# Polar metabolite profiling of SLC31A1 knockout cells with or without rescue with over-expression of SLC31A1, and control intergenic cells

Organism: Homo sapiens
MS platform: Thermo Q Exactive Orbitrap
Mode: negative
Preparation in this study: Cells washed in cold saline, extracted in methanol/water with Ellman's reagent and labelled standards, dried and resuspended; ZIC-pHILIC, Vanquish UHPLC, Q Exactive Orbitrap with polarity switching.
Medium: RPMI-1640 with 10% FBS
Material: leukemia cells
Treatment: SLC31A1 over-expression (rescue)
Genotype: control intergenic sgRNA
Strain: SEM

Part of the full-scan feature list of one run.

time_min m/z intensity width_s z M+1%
8.54 309.063 1.0e8 11 1 10
8.54 337.058 3.3e7 14 1 11
8.54 308.067 2.6e7 11 - -
8.54 136.891 2.6e7 25 - -
8.54 336.062 8.1e6 14 - -
8.54 263.058 6.0e6 6 1 11
8.56 307.048 3.0e8 8 1 10
8.56 306.051 7.4e7 7 - -
8.56 335.042 7.0e7 7 1 11
8.56 277.037 6.5e7 6 1 9
8.56 103.004 5.0e7 19 - -
8.56 334.046 1.8e7 8 - -
8.56 276.041 1.6e7 6 - -
8.59 163.025 1.8e8 13 1 5
8.59 133.014 1.0e8 11 1 4
8.59 134.895 6.3e7 6 - -
8.59 305.032 1.8e7 7 1 10
8.62 239.003 2.0e7 7 - -
8.62 141.030 1.5e7 8 - -
8.64 266.998 1.1e7 9 1 4
8.64 98.967 1.2e7 21 - -
8.67 190.035 2.2e7 11 - -
8.67 182.009 1.6e7 32 - -
8.67 236.988 1.1e7 11 1 4
8.67 229.976 8.2e6 19 1 9
8.72 118.051 1.1e7 6 - -
8.72 210.931 7.0e6 17 - -
8.75 145.014 2.4e7 22 1 6
8.78 215.033 4.4e7 16 1 6
8.78 208.934 1.9e7 17 - -
8.78 308.099 1.0e7 10 1 12
8.78 242.080 9.9e6 16 - -
8.80 129.019 6.0e7 11 1 5
8.80 153.997 4.7e7 13 - -
8.80 306.985 4.2e7 4 1 12
8.80 87.009 3.7e7 5 - -
8.80 191.019 2.4e7 14 1 7
8.80 118.051 2.3e7 6 1 4
8.80 154.062 2.0e7 11 1 7
8.80 163.073 1.4e7 10 - -
8.80 790.938 1.1e7 8 - -
8.80 364.991 6.5e6 6 1 16
8.83 331.072 1.6e8 9 1 12
8.83 292.072 1.5e7 15 1 10
8.83 99.009 1.3e7 8 - -
8.83 272.089 1.2e7 9 1 9
8.83 130.051 8.9e6 8 - -
8.83 334.075 8.9e6 8 1 11
8.83 371.019 6.3e6 11 1 16
8.85 394.965 4.6e8 7 1 16
8.85 231.062 1.6e7 6 1 8
8.85 98.967 1.3e7 6 - -
8.85 162.839 1.3e7 30 - -
8.85 71.014 5.9e6 11 - -
8.87 269.014 1.9e7 5 1 5
8.88 165.040 5.0e8 10 1 6
8.88 161.009 8.7e7 11 1 6
8.88 87.009 8.6e7 8 1 3
8.88 195.051 3.6e7 8 1 7
8.88 160.842 1.5e7 27 - -
8.88 89.024 1.1e7 11 1 5
8.88 117.019 7.5e6 11 - -
8.90 365.053 2.0e7 7 1 15
8.91 96.970 3.5e7 32 - -
8.91 309.063 1.2e7 8 1 9
8.91 337.058 1.2e7 8 1 11
8.91 191.037 5.4e6 14 - -
8.93 353.053 5.0e7 11 1 11
8.93 335.043 1.6e7 12 1 13
8.93 352.057 1.1e7 11 - -
8.93 265.037 6.7e6 13 1 11
8.93 339.074 2.8e8 9 1 11
8.93 338.078 6.9e7 9 - -
8.93 255.992 3.8e7 10 1 9
8.93 369.084 1.8e7 8 1 12
8.93 98.967 1.3e7 8 - -
8.93 179.019 1.3e7 10 1 6
8.93 212.002 1.0e7 10 1 7
8.93 94.981 7.3e6 5 - -
8.93 291.969 6.1e6 8 1 12
8.96 168.012 6.1e7 13 1 8
8.96 134.895 6.0e7 24 - -
8.96 197.808 3.2e7 10 - -
8.96 195.811 2.4e7 10 1 2
8.96 136.891 2.0e7 11 - -
8.96 199.805 1.5e7 10 - -
9.15 94.981 2.1e7 14 - -
9.25 171.041 5.9e6 11 1 6
9.27 394.965 1.3e8 3 1 18
9.28 145.062 4.2e7 13 1 6
9.31 217.035 1.4e7 13 1 8
9.33 456.087 6.8e6 16 1 15
9.36 394.965 4.0e8 3 1 17
9.36 153.997 6.0e7 8 - -
9.36 124.007 5.7e7 13 1 2
9.36 306.985 3.5e7 3 1 11
9.36 94.981 3.3e7 13 - -
9.36 257.981 3.1e7 3 1 15
9.36 364.991 7.5e6 3 1 17
9.36 169.992 6.3e6 6 - -
9.36 152.989 5.8e6 6 - -
9.44 94.981 3.2e7 16 - -
9.44 153.997 2.9e7 11 - -
9.44 131.046 1.7e7 13 1 4
9.52 188.056 2.1e7 14 1 7
9.52 161.045 8.6e6 13 1 7
9.60 194.906 9.7e6 19 - -
9.68 229.976 7.6e6 12 1 7
9.73 153.997 3.4e7 11 - -
9.76 214.048 1.6e7 11 1 5
9.76 74.025 6.7e6 13 - -
9.76 147.030 6.7e6 24 1 6
9.84 146.046 3.9e8 11 1 6
9.84 102.056 1.9e7 13 1 5
9.87 174.040 2.1e8 13 1 7
9.87 128.035 4.9e7 16 1 5
9.87 182.058 2.6e7 14 1 5
9.87 329.112 7.4e6 10 1 10
9.89 244.059 1.9e7 14 1 8
9.89 96.970 2.7e7 16 - -
9.89 130.051 1.0e7 10 1 6
9.89 168.043 8.9e6 13 1 6
9.89 218.067 6.1e6 16 1 11
9.95 132.030 6.1e6 5 - -
10.00 132.030 1.1e7 10 1 4
10.03 503.055 6.6e7 13 - -
10.03 304.061 1.7e7 14 1 10
10.07 504.058 1.3e7 13 - -
10.11 153.997 4.1e7 37 - -
10.11 171.006 2.3e7 13 1 3
10.19 426.022 1.0e7 14 1 11
10.27 164.056 7.0e6 19 - -
10.29 94.981 2.3e7 48 - -
10.31 279.939 5.4e6 19 1 8
10.32 277.943 6.2e7 19 - -
10.32 606.075 1.7e7 14 1 18
10.35 117.019 7.2e6 13 1 4
10.37 147.030 4.1e7 19 1 6
10.37 129.019 2.0e7 10 1 6
10.40 394.965 4.3e7 34 1 16
10.48 191.019 3.2e7 14 1 6
10.48 129.019 2.1e7 13 - -
10.48 209.030 9.2e6 13 1 7
10.48 101.024 7.9e6 8 - -
10.48 87.009 6.8e6 13 1 4
10.51 409.043 1.6e7 10 1 14
10.51 427.054 9.8e6 9 1 14
10.51 391.033 8.4e6 10 - -
10.56 407.027 1.5e7 13 - -
10.56 425.038 1.3e7 12 1 14
10.59 145.014 2.7e7 13 1 6
10.59 75.009 1.3e7 11 1 2
10.59 101.024 1.2e7 10 1 4
10.62 163.025 3.0e7 15 1 6
10.62 207.014 2.6e7 13 1 7
10.62 423.023 2.5e7 10 1 14
10.62 422.026 6.4e6 10 - -
10.72 94.981 2.2e7 29 - -
10.72 245.971 1.6e7 13 1 7
10.72 128.035 1.4e7 29 - -
10.80 105.019 5.3e7 6 - -
10.83 393.012 3.1e7 6 1 12
10.83 392.016 8.5e6 5 - -
10.86 363.001 2.1e8 5 1 11
10.86 362.005 5.1e7 5 - -
10.86 96.970 8.1e6 11 - -
10.86 115.003 6.9e6 5 - -
10.94 133.014 9.1e7 13 1 5
10.94 179.056 5.9e7 13 1 6
10.94 365.053 1.8e7 8 1 13
10.94 177.004 1.6e7 18 - -
10.94 115.004 1.1e7 10 1 4
10.94 96.970 8.1e6 11 - -
10.94 168.990 5.4e6 13 - -
10.96 318.015 1.2e7 5 - -
10.96 319.011 4.9e7 5 1 9
10.96 349.022 8.4e6 5 1 10
11.02 135.030 5.4e6 13 - -
11.10 105.019 2.9e7 6 - -
11.10 263.475 9.2e6 9 2 21
11.12 505.988 4.1e7 8 - -
11.12 527.957 1.2e7 8 1 24
11.20 393.012 4.3e7 5 1 13
11.20 392.016 1.0e7 5 - -
11.20 565.048 7.1e6 9 - -
11.23 135.030 1.0e8 14 - -
11.23 207.014 3.6e7 13 1 7
11.34 153.997 5.5e7 6 1 6
11.37 423.023 2.0e8 5 1 14
11.37 394.965 9.8e7 3 1 16
11.37 422.026 4.7e7 5 - -
11.37 306.985 8.3e6 3 1 11
11.37 261.948 7.4e6 3 1 9
11.37 106.996 6.1e6 5 1 7
11.47 94.981 2.1e7 5 - -
11.53 423.023 4.9e7 4 1 14
11.53 422.026 1.2e7 4 - -
11.53 393.012 5.6e6 4 1 14
11.55 261.948 4.5e7 5 1 7
11.56 394.965 4.9e7 4 1 15
